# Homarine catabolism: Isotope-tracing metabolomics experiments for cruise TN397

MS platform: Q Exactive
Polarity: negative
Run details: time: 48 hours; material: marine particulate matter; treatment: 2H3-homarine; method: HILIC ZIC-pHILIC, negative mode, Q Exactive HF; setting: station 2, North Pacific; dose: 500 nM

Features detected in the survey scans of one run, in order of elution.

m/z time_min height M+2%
211.0734 3.32 6.7e4 -
80.0242 3.32 6.7e4 -
218.1044 3.32 6.1e4 -
108.0322 3.32 6.0e4 -
148.0701 3.32 5.2e4 -
243.0999 3.32 5.1e4 -
84.9500 3.33 1.7e5 -
117.0195 3.33 9.4e4 -
110.9569 3.33 8.5e4 -
139.0503 3.33 7.7e4 -
150.0299 3.33 5.0e4 -
137.9396 3.38 4.2e5 -
249.1780 3.38 7.4e4 -
96.0192 3.38 6.7e4 -
159.0300 3.38 5.8e4 -
161.0639 3.38 5.8e4 -
106.0967 3.38 5.4e4 -
103.0389 3.39 3.3e5 -
176.0572 3.41 5.2e4 -
248.7661 3.44 1.0e5 -
100.9845 3.44 9.2e4 -
211.9120 3.44 6.5e4 -
134.0461 3.46 1.1e5 -
105.9823 3.46 6.0e4 -
139.0061 3.46 5.9e4 -
96.0444 3.49 5.3e4 -
117.0196 3.50 7.4e4 -
116.0343 3.50 5.3e4 -
87.0076 3.53 5.1e5 -
111.0077 3.53 8.5e4 -
169.0512 3.53 6.9e4 -
66.0166 3.53 6.2e4 -
185.0825 3.56 1.2e5 -
187.0732 3.56 7.4e4 -
179.0568 3.56 5.9e4 -
229.0844 3.56 5.4e4 -
218.1044 3.56 5.2e4 -
96.0192 3.56 5.1e4 -
135.0302 3.58 1.1e5 -
151.0617 3.58 9.6e4 -
174.0666 3.58 7.8e4 -
238.1276 3.58 7.1e4 -
83.0433 3.58 6.4e4 -
140.0456 3.59 1.1e5 -
336.3277 3.59 7.8e4 -
115.0502 3.59 7.7e4 -
139.0060 3.59 7.6e4 -
101.0345 3.59 7.1e4 -
311.1689 3.59 5.7e4 -
115.0390 3.61 3.8e5 -
337.9062 3.61 7.1e4 -
278.1150 3.61 5.0e4 -
134.0462 3.62 3.5e5 -
237.0890 3.64 6.8e4 -
235.1212 3.65 1.2e5 -
211.9115 3.67 6.2e4 -
136.9475 3.67 5.7e4 -
201.0888 3.67 5.7e4 -
135.0551 3.68 1.2e5 -
214.0807 3.68 8.3e4 -
112.0505 3.68 5.8e4 -
169.0512 3.68 5.6e4 -
93.0195 3.68 5.5e4 -
61.0174 3.70 6.0e5 -
152.0378 3.71 1.4e5 -
68.0242 3.71 7.4e4 -
157.0112 3.71 6.3e4 -
146.0464 3.73 8.4e4 -
158.0715 3.73 8.3e4 -
105.9824 3.73 7.7e4 -
123.0189 3.73 7.0e4 -
143.0353 3.73 6.7e4 -
178.0728 3.73 5.5e4 -
119.0434 3.73 5.3e4 -
142.0401 3.74 9.9e4 -
213.0890 3.74 9.7e4 -
110.0712 3.74 5.6e4 -
170.9962 3.76 7.9e4 -
249.1773 3.76 7.7e4 -
136.0596 3.76 5.1e4 -
80.0242 3.77 8.5e4 -
196.0625 3.77 6.4e4 -
244.1304 3.79 1.7e5 -
211.0734 3.79 6.9e4 -
143.0704 3.79 5.5e4 -
130.0401 3.81 6.0e5 -
89.0133 3.81 2.1e5 -
129.0183 3.81 1.7e5 -
160.0508 3.81 1.3e5 -
210.0783 3.81 8.3e4 -
137.0710 3.81 6.3e4 -
173.0924 3.81 5.9e4 -
72.9919 3.82 1.0e5 -
117.0447 3.82 8.3e4 -
203.0933 3.82 8.0e4 -
150.0299 3.82 5.1e4 -
163.0757 3.84 1.0e5 -
99.0439 3.84 5.4e4 -
207.0658 3.85 5.2e5 -
107.0600 3.85 6.0e4 -
134.0462 3.87 5.8e5 -
172.9573 3.87 9.0e4 -
100.0029 3.88 9.7e4 -
168.0329 3.88 8.9e4 -
220.0837 3.91 5.2e4 -
147.0303 3.93 8.0e4 -
205.0647 3.93 6.9e4 -
203.1035 3.94 8.5e4 -
228.0887 3.94 7.7e4 -
146.0544 3.94 7.5e4 -
135.0497 3.94 6.7e4 -
196.0624 3.94 5.0e4 -
61.0011 3.96 3.9e5 -
178.0616 3.96 5.7e4 -
126.0299 3.96 5.2e4 -
221.1545 3.97 5.1e4 -
136.9475 3.97 5.0e4 -
250.0946 4.00 8.1e4 -
61.0275 4.02 7.6e4 -
68.0242 4.02 6.2e4 -
226.9595 4.02 5.6e4 -
78.9177 4.02 5.1e4 -
188.9048 4.05 9.1e4 -
156.0559 4.05 8.9e4 -
143.0353 4.05 8.7e4 -
171.1383 4.05 8.2e4 -
110.0237 4.05 6.8e4 -
316.7393 4.05 6.1e4 -
90.0086 4.06 4.6e5 -
108.0192 4.06 2.4e5 -
79.0290 4.06 1.4e5 -
146.0463 4.06 1.1e5 -
188.0573 4.06 9.9e4 -
84.0443 4.06 8.0e4 -
164.0458 4.06 6.9e4 -
66.0085 4.08 4.6e5 -
76.9868 4.08 4.5e5 -
104.0243 4.08 1.8e5 -
98.0349 4.08 1.5e5 -
76.0028 4.08 1.3e5 -
84.0272 4.08 1.1e5 -
109.0508 4.08 8.8e4 -
94.0036 4.08 8.5e4 -
138.0299 4.08 8.3e4 -
115.0502 4.08 6.7e4 -
61.9784 4.09 1.5e5 -
112.0505 4.09 7.1e4 -
80.0242 4.09 6.7e4 -
119.0604 4.11 2.4e5 -
135.0553 4.11 1.7e5 -
284.2679 4.11 1.4e5 -
119.0353 4.11 9.7e4 -
203.0933 4.11 7.4e4 -
82.9598 4.12 6.0e4 -
63.9914 4.14 6.0e5 -
62.9842 4.14 2.8e5 -
209.9488 4.14 1.2e5 -
249.1773 4.14 7.5e4 -
226.9577 4.15 5.9e4 -
146.9651 4.17 1.7e5 -
62.0133 4.18 1.6e5 -
273.0765 4.18 1.3e5 -
235.9534 4.18 5.0e4 -
336.3277 4.22 7.8e4 -
203.1035 4.22 6.0e4 -
191.0933 4.23 1.1e5 -
116.9334 4.23 5.4e4 -
283.2645 4.25 5.5e5 -
61.9981 4.25 1.3e5 -
61.0271 4.25 1.2e5 -
117.0910 4.25 7.7e4 -
251.1041 4.25 5.9e4 -
80.9157 4.25 5.3e4 -
134.0588 4.26 1.2e5 -
129.0547 4.26 9.2e4 -
196.0623 4.26 8.3e4 -
169.0512 4.26 7.1e4 -
228.0889 4.26 6.9e4 -
182.0465 4.26 6.1e4 -
146.0544 4.26 5.7e4 -
311.1690 4.26 5.4e4 -
154.0614 4.26 5.3e4 -
73.0169 4.26 5.1e4 -
66.0085 4.28 4.9e5 -
171.0669 4.28 4.7e5 -
146.0715 4.28 3.1e5 -
65.9974 4.28 3.1e5 -
172.0622 4.28 3.0e5 -
144.0558 4.28 2.7e5 -
161.0825 4.28 2.4e5 -
200.0936 4.28 1.8e5 -
184.0623 4.28 1.5e5 -
213.0892 4.28 1.2e5 -
121.0591 4.28 1.1e5 -
117.0194 4.28 1.1e5 -
164.0457 4.28 1.0e5 -
79.0290 4.28 1.0e5 -
211.0735 4.28 9.5e4 -
146.0463 4.28 9.3e4 -
214.0800 4.28 9.0e4 -
